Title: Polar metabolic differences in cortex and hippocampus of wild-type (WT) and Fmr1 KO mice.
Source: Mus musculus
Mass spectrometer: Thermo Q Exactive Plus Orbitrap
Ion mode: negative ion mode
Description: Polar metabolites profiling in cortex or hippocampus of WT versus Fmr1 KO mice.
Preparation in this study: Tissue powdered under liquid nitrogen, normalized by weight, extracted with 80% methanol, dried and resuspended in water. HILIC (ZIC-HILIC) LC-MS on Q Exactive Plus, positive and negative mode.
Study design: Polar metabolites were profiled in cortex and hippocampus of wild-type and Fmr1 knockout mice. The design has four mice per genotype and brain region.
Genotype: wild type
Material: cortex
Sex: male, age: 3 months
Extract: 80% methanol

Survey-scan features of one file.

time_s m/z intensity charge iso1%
667 357.998 4.9e4 - -
667 103.039 3.9e4 - -
667 539.984 3.6e4 - -
667 149.060 3.6e4 - -
667 113.023 3.2e4 - -
667 621.038 4.3e4 - -
669 191.105 5.6e4 - -
669 191.033 5.5e4 - -
669 293.045 4.2e4 - -
670 191.026 2.3e5 - -
670 90.970 2.0e5 - -
670 190.990 7.5e4 - -
670 191.037 4.7e4 - -
671 194.927 7.7e4 - -
671 337.020 5.4e4 - -
671 217.016 5.2e4 - -
671 359.058 3.3e4 - -
673 98.955 8.4e4 - -
673 126.988 6.2e4 - -
673 130.997 5.6e4 - -
673 92.024 5.4e4 - -
673 986.573 5.1e4 - -
673 110.035 4.6e4 - -
673 561.968 3.2e4 - -
674 358.055 2.1e5 - -
674 79.956 5.4e4 - -
674 134.035 4.6e4 - -
674 189.040 3.4e4 - -
676 191.010 2.6e5 - -
676 212.988 1.7e5 - -
676 190.934 6.0e4 - -
676 216.909 5.5e4 - -
676 191.002 4.8e4 - -
676 190.993 4.1e4 - -
676 310.969 3.5e4 - -
677 90.970 2.4e5 - -
677 118.941 8.1e4 - -
677 130.022 4.3e4 - -
677 216.919 4.0e4 - -
677 213.001 3.8e4 - -
678 432.971 7.3e4 - -
679 191.011 2.3e5 - -
679 625.187 1.1e5 1 25
679 230.999 3.4e4 - -
679 560.034 5.0e4 1 21
680 301.531 7.5e4 - -
680 187.024 7.2e4 - -
680 638.032 5.5e4 - -
680 128.071 5.0e4 - -
680 199.097 4.4e4 - -
680 151.039 3.2e4 - -
682 143.107 2.8e5 - -
682 191.012 1.8e5 - -
682 368.999 1.1e5 - -
682 187.144 4.5e4 - -
682 201.113 3.9e4 - -
683 157.013 5.7e4 - -
683 262.006 3.3e4 - -
685 175.024 2.9e5 - -
685 525.020 2.7e5 1 14
685 231.031 1.6e5 2 26
685 606.075 4.1e4 1 27
686 208.534 5.7e4 - -
686 121.051 5.6e4 - -
686 157.050 4.4e4 - -
686 626.053 4.8e4 - -
687 484.049 1.7e5 1 16
687 259.013 7.6e4 - -
687 310.902 4.7e4 - -
688 292.892 8.6e4 - -
689 254.982 3.2e4 - -
689 432.126 9.7e4 1 17
690 399.010 4.4e4 - -
692 922.695 1.2e5 - -
692 81.044 3.6e4 - -
693 216.135 4.8e4 - -
698 236.903 4.5e4 - -
699 128.034 3.0e5 - -
699 131.081 9.6e4 - -
699 152.926 3.7e4 - -
699 444.070 3.1e4 1 16
701 922.653 1.1e5 - -
701 168.990 7.3e4 - -
701 423.091 6.9e4 1 18
701 308.073 5.3e4 - -
701 238.128 5.1e4 - -
701 922.401 4.9e4 - -
701 376.100 3.7e4 - -
702 121.028 3.1e5 - -
702 132.056 2.0e5 - -
702 145.050 1.7e5 - -
702 83.024 1.4e5 - -
702 91.029 9.9e4 - -
702 338.049 9.7e4 - -
702 130.040 6.9e4 - -
702 92.024 6.2e4 - -
702 272.089 5.8e4 - -
702 137.035 4.4e4 - -
702 340.993 3.5e4 - -
702 458.949 3.4e4 - -
703 174.946 2.1e5 - -
703 130.050 1.1e5 - -
703 198.917 4.4e4 - -
703 186.114 3.5e4 - -
703 103.058 3.1e4 - -
703 162.959 3.0e4 - -
704 360.971 1.4e5 1 8
705 307.080 1.2e5 - -
705 259.022 9.4e4 - -
705 339.992 8.3e4 - -
705 254.913 5.2e4 3 29
705 223.001 3.3e4 - -
706 90.970 1.6e5 - -
706 440.938 4.4e4 - -
708 404.131 2.8e5 1 17
708 418.956 7.6e4 - -
708 312.891 5.6e4 - -
708 122.032 3.0e4 - -
708 342.960 8.8e4 1 7
709 143.107 2.8e5 - -
709 252.924 7.9e4 - -
709 159.985 7.1e4 - -
709 118.950 6.2e4 - -
709 241.012 5.3e4 - -
711 129.018 2.8e5 - -
711 234.914 1.2e5 - -
711 390.116 1.1e5 1 18
712 159.113 1.1e5 - -
712 154.965 5.5e4 - -
714 143.107 2.7e5 - -
714 145.050 1.5e5 - -
714 163.061 9.0e4 - -
714 136.948 7.4e4 - -
714 110.035 5.7e4 - -
714 81.044 4.9e4 - -
714 95.024 3.6e4 - -
714 174.954 3.0e4 - -
715 112.050 3.0e5 1 6
715 304.061 1.0e5 1 16
717 85.028 2.7e5 - -
717 254.991 9.0e4 - -
718 134.864 6.1e4 - -
718 116.958 3.1e4 - -
719 580.031 7.2e4 - -
719 248.023 6.8e4 - -
719 157.051 5.3e4 - -
719 162.066 3.3e4 - -
719 187.062 3.1e4 - -
721 143.107 2.6e5 - -
721 90.970 1.6e5 - -
721 216.928 7.3e4 - -
721 601.011 3.2e4 1 18
721 544.954 5.7e4 - -
722 204.033 7.0e4 - -
722 545.951 4.8e4 - -
722 126.055 3.4e4 - -
722 565.934 3.2e4 1 29
724 88.039 3.0e5 - -
724 112.050 2.8e5 1 5
724 543.951 2.1e5 - -
724 130.022 4.3e4 - -
724 201.113 3.5e4 - -
727 132.867 9.2e4 - -
727 271.473 5.8e4 - -
731 107.035 2.7e5 - -
731 91.029 6.8e4 - -
733 386.034 6.5e4 - -
735 112.050 3.2e5 - -
735 323.146 6.8e4 1 15
735 485.199 3.5e4 1 32
735 220.899 3.2e4 - -
737 150.066 3.7e4 - -
738 224.916 5.0e4 - -
738 192.919 4.7e4 - -
743 240.871 2.0e5 - -
743 234.872 1.2e5 - -
743 236.870 8.5e4 - -
743 159.893 3.1e4 - -
743 156.894 3.1e4 - -
744 143.107 2.6e5 - -
744 239.871 8.3e4 - -
744 318.848 5.2e4 - -
744 162.893 4.8e4 - -
746 312.850 3.1e4 - -
747 237.871 1.6e5 - -
747 238.870 1.5e5 - -
747 286.057 9.0e4 1 15
747 242.873 8.3e4 - -
747 189.003 4.8e4 - -
747 316.848 3.7e4 - -
747 160.892 3.6e4 - -
749 90.970 1.8e5 - -
749 130.086 1.8e5 - -
749 133.051 7.3e4 - -
749 147.067 6.2e4 - -
749 162.066 5.4e4 - -
749 107.024 4.7e4 - -
749 189.077 4.6e4 - -
749 135.044 4.5e4 - -
749 95.024 4.3e4 - -
749 160.051 3.9e4 - -
749 177.077 3.7e4 - -
752 244.167 3.7e4 - -
753 109.040 2.2e5 - -
753 132.029 1.0e5 - -
753 131.035 8.6e4 - -
753 230.151 6.8e4 - -
753 93.008 4.1e4 - -
753 533.174 3.9e4 1 32
753 187.062 3.7e4 - -
753 144.056 3.6e4 - -
753 304.068 3.5e4 - -
753 206.163 3.3e4 - -
754 112.050 2.8e5 - -
757 111.008 1.8e5 - -
757 284.041 6.0e4 - -
757 159.527 4.5e4 - -
757 243.081 4.2e4 - -
757 343.048 3.8e4 - -
757 358.019 3.5e4 - -
759 110.024 1.8e5 - -
759 219.066 3.2e4 - -
759 342.044 2.6e5 - -
759 319.064 2.2e5 - -
759 364.026 6.3e4 1 10
760 265.057 1.3e5 - -
760 185.090 7.3e4 - -
760 203.088 5.7e4 - -
760 462.004 5.0e4 1 13
760 440.022 4.1e4 - -
760 196.061 3.7e4 - -
762 143.107 2.7e5 - -
762 107.035 2.3e5 - -
762 121.040 2.1e5 - -
762 123.044 1.8e5 - -
762 216.051 8.2e4 - -
762 118.040 7.0e4 - -
762 157.051 5.9e4 - -
762 175.062 5.3e4 - -
763 313.186 2.2e5 1 15
763 287.039 4.0e4 - -
766 121.028 3.0e5 - -
768 143.107 2.6e5 - -
768 165.018 1.2e5 - -
769 166.053 2.9e5 - -
769 209.009 1.3e5 1 11
769 114.018 3.8e4 - -
769 86.023 3.3e4 - -
769 131.070 3.1e4 - -
770 109.039 2.9e5 - -
770 132.056 2.9e5 - -
770 145.051 1.9e5 - -
770 83.024 1.7e5 - -
770 148.051 1.6e5 - -
770 122.035 1.3e5 - -
770 134.035 1.3e5 - -
770 121.051 1.3e5 - -
770 91.029 1.3e5 - -
770 92.024 1.2e5 - -
770 131.035 1.2e5 - -
770 136.050 1.1e5 - -
770 163.062 1.1e5 - -
770 130.040 1.0e5 - -
770 120.056 9.3e4 - -
770 186.078 8.6e4 - -
770 108.019 8.5e4 - -
770 175.062 8.2e4 - -
770 150.066 7.9e4 - -
770 157.051 7.9e4 - -
770 147.067 7.3e4 - -
770 105.045 6.8e4 - -
770 107.024 6.5e4 - -
770 123.055 6.3e4 - -
770 124.050 6.2e4 - -
770 93.008 5.9e4 - -
770 95.024 5.9e4 - -
770 82.040 5.8e4 - -
770 125.034 5.6e4 - -
770 189.077 5.4e4 - -
770 177.077 5.3e4 - -
770 110.035 5.3e4 - -
770 81.044 5.0e4 - -
770 149.046 4.9e4 - -
770 160.051 4.6e4 - -
770 137.035 4.1e4 - -
770 187.062 3.7e4 - -
770 146.071 3.7e4 - -
770 133.040 3.1e4 - -
770 119.024 3.1e4 - -
770 135.055 3.1e4 - -
770 201.077 3.1e4 - -
770 190.073 3.1e4 - -
772 124.006 2.1e5 - -
773 152.926 3.2e4 - -
776 143.107 2.5e5 - -
776 144.056 3.4e4 - -
776 198.923 3.2e4 - -
778 121.040 1.9e5 - -
778 131.035 4.3e4 - -
778 206.163 3.2e4 - -
779 150.066 5.8e4 - -
781 143.107 3.0e5 - -
781 96.976 9.7e4 - -
781 196.928 4.5e4 - -
781 103.058 4.3e4 - -
781 97.039 3.4e4 - -
782 88.039 3.2e5 - -
782 115.075 3.0e5 - -
782 129.091 2.1e5 1 11
782 113.023 3.4e4 - -
782 153.066 3.2e4 - -
784 107.024 4.6e4 - -
784 138.940 3.2e4 - -
785 124.006 2.0e5 - -
785 91.029 7.8e4 - -
789 233.924 4.8e4 - -
791 195.086 3.1e5 1 8
791 178.059 2.0e5 - -
791 130.086 1.9e5 - -
791 293.063 1.4e5 1 4
791 154.061 6.2e4 - -
791 174.101 5.9e4 - -
791 315.045 5.6e4 - -
791 134.035 5.5e4 - -
791 136.051 5.3e4 - -
791 92.024 4.5e4 - -
791 133.051 4.2e4 - -
791 211.060 4.2e4 - -
791 118.040 4.1e4 - -
791 140.071 3.0e4 - -
791 253.077 5.1e4 1 27
792 369.198 1.6e5 - -
792 235.079 1.2e5 1 9
792 411.090 3.7e4 - -
792 271.082 3.4e4 - -
792 149.060 3.4e4 - -
792 337.028 3.3e4 - -
794 229.062 3.9e4 - -
797 232.924 2.7e5 - -
797 129.091 2.2e5 - -
797 156.077 1.2e5 - -
797 391.180 3.8e4 1 10
798 213.084 5.9e4 - -
798 301.051 4.9e4 - -
801 143.107 2.8e5 - -
801 258.157 4.5e4 - -
802 112.050 2.7e5 - -
804 88.039 2.5e5 - -
804 129.091 2.0e5 - -
804 107.035 1.8e5 - -
804 148.051 7.2e4 - -
804 163.061 6.7e4 - -
804 122.035 6.5e4 - -
804 134.035 6.4e4 - -
804 92.024 5.8e4 - -
804 145.061 4.8e4 - -
804 157.051 4.5e4 - -
804 97.039 3.4e4 - -
804 83.012 3.2e4 - -
804 125.034 3.0e4 - -
808 116.927 1.2e5 - -
808 135.029 3.1e4 - -
811 201.113 3.7e4 - -
814 166.053 3.2e5 - -
814 130.086 1.8e5 - -
814 145.051 8.6e4 - -
814 124.050 4.0e4 - -
814 118.040 3.6e4 - -
816 196.976 3.4e4 - -
820 143.107 2.9e5 - -
820 123.044 1.4e5 - -
820 83.024 1.2e5 - -
820 148.051 1.0e5 - -
820 122.035 8.0e4 - -
820 91.029 7.3e4 - -
820 136.050 6.0e4 - -
820 134.035 5.6e4 - -
820 118.040 5.3e4 - -
820 92.024 4.7e4 - -
820 147.067 4.5e4 - -
820 150.066 4.5e4 - -
820 157.051 4.1e4 - -
820 175.062 3.8e4 - -
820 133.051 3.8e4 - -
820 95.024 3.6e4 - -
820 162.066 3.4e4 - -
820 110.035 3.1e4 - -
820 125.034 3.0e4 - -
824 328.059 5.4e4 1 21
824 187.119 3.8e4 - -
826 88.039 2.6e5 - -
826 112.050 2.5e5 - -
832 149.046 3.1e4 - -
835 198.923 3.2e4 - -
837 107.035 1.8e5 - -
837 148.051 6.4e4 - -
837 130.040 5.9e4 - -
837 163.061 5.7e4 - -
837 105.045 5.4e4 - -
837 122.035 5.3e4 - -
